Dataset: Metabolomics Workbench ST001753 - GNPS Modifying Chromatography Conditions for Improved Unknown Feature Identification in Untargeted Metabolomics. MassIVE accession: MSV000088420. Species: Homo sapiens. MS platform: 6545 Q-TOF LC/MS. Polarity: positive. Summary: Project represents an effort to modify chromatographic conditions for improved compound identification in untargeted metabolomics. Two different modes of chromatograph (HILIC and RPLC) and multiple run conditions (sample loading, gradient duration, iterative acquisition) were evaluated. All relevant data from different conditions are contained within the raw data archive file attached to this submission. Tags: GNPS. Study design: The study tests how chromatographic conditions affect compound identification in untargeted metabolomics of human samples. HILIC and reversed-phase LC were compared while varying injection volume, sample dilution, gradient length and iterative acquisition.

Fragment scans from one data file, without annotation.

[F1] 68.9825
strong (>30%): 41.0389 42.0342
medium (5-30%): 41.0017 41.0646 53.0370

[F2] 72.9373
strong (>30%): 55.9348 72.9373
medium (5-30%): 45.0339
weak (<5%): 42.0353 43.0536 44.0496 44.9961 56.9644

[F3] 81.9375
strong (>30%): 51.0054 81.9386

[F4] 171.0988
strong (>30%): 97.9392
medium (5-30%): 80.9436 93.9657 94.9736 104.9581 120.9497 122.9670 127.9346 138.9445 138.9618

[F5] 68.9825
strong (>30%): 40.4952 42.0351

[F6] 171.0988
strong (>30%): 97.9369 104.9576 120.9505 122.9704 131.9831
medium (5-30%): 53.9474 70.0660 93.9663 94.9742 138.9601

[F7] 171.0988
strong (>30%): 53.9475 58.9604 79.9515 84.9568 92.9687 93.9707 96.9369 97.9384 126.9436 137.9678

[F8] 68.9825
strong (>30%): 41.0389 42.0341
medium (5-30%): 40.9868 41.0533 52.9401
weak (<5%): 66.7355

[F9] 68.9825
strong (>30%): 40.4938 40.9873 41.0401
medium (5-30%): 65.9666 68.9846
weak (<5%): 40.5225

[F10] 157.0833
strong (>30%): 51.9401 52.9489 84.9380 124.9565
medium (5-30%): 53.9473 55.0175 55.9354 56.9408 92.9639 94.9419

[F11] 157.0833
strong (>30%): 51.9400 52.9484 56.9417 67.9339 72.0809 83.9291 84.9348 96.9375 108.9953
medium (5-30%): 56.9654

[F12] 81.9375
strong (>30%): 40.9879 53.0392
